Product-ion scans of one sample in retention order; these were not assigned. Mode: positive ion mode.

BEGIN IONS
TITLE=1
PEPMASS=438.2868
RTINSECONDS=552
438.287 999
438.781 595
END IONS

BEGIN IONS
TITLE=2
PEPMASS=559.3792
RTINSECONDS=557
559.380 999
END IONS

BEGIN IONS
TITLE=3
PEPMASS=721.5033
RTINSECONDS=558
721.506 999
133.087 10
END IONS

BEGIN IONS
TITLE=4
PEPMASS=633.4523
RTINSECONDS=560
633.453 999
END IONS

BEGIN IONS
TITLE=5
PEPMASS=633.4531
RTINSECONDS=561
633.454 999
632.441 8
633.246 7
END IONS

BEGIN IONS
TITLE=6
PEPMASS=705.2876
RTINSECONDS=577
705.286 999
705.497 82
705.457 62
705.396 48
END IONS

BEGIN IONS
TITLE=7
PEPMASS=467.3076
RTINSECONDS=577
467.306 999
464.294 82
133.088 70
377.221 58
144.078 55
END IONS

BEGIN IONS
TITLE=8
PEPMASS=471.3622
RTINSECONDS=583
471.364 999
469.484 52
468.472 44
END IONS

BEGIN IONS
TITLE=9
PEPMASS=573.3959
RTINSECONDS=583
573.396 999
END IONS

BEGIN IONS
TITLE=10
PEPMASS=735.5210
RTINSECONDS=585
735.521 999
735.396 32
END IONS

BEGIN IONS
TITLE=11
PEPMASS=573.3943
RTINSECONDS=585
573.396 999
149.021 48
END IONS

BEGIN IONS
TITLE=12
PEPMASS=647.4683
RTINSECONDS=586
647.468 999
133.085 16
END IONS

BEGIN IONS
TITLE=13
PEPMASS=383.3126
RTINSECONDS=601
383.312 999
368.388 110
338.378 50
350.381 42
END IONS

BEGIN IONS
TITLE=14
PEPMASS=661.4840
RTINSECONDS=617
661.484 999
END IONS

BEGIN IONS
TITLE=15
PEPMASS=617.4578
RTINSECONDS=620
617.458 999
END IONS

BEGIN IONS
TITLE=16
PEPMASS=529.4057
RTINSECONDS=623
529.405 999
END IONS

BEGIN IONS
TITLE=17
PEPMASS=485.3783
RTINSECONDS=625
485.379 999
482.535 23
END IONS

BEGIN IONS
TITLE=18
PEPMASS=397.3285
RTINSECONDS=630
397.328 999
382.403 120
352.394 50
END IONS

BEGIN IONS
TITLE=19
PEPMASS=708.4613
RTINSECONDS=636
708.462 999
133.088 95
144.077 69
421.243 64
188.102 48
221.137 46
END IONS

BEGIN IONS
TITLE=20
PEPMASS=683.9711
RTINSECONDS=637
177.114 999
657.371 415
166.092 413
133.086 382
144.080 382
232.127 382
377.219 372
155.100 327
333.193 327
342.345 315
188.104 300
117.090 294
289.167 294
210.115 269
243.153 264
END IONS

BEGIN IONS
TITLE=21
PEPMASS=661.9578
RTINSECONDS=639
144.078 999
177.115 840
377.213 692
188.102 614
133.087 597
166.088 550
421.234 483
333.189 474
659.464 469
221.138 413
232.130 329
END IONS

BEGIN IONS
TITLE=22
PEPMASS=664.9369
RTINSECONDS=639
664.937 999
144.074 91
166.089 88
133.087 78
421.235 65
177.115 63
221.142 59
210.117 51
188.102 46
523.273 46
END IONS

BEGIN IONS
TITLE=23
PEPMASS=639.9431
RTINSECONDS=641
133.088 999
144.077 817
177.112 561
377.212 504
166.091 472
221.138 466
188.105 310
333.188 308
210.117 282
311.294 271
471.320 255
413.282 251
375.212 227
END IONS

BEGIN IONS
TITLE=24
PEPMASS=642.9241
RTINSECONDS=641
642.923 999
166.088 113
144.079 78
188.104 55
210.113 48
177.112 47
421.240 39
133.087 36
551.302 34
419.227 33
END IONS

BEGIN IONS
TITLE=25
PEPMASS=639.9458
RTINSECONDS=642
177.112 999
133.086 800
188.102 756
166.093 544
421.241 480
102.067 457
221.136 440
377.212 425
117.092 408
265.165 395
232.130 388
210.118 345
144.079 328
333.181 311
419.230 288
END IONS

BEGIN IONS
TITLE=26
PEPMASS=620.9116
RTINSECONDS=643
620.913 999
177.112 197
166.089 108
617.455 85
144.079 84
421.239 65
133.089 65
END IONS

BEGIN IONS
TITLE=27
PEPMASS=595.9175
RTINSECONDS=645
133.086 999
144.078 904
177.113 709
166.091 661
377.216 487
188.102 429
333.192 416
221.141 382
421.240 325
289.162 256
117.096 240
175.099 240
178.116 230
232.125 217
END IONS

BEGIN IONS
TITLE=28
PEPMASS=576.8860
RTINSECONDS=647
576.882 999
377.216 137
133.086 109
177.114 75
569.321 66
144.080 65
END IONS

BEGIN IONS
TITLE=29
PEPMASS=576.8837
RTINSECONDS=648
576.882 999
177.114 129
295.319 113
166.092 94
569.303 91
END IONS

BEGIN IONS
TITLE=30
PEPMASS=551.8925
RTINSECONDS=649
133.086 999
177.115 672
144.080 565
525.287 557
333.189 501
419.223 367
377.214 353
188.103 330
166.088 316
375.188 316
END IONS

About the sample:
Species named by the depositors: Homo sapiens
Instrument: maXis
Material: child mattress dust
Health: no asthma
Title: Mattress Dust
Keywords: asthma
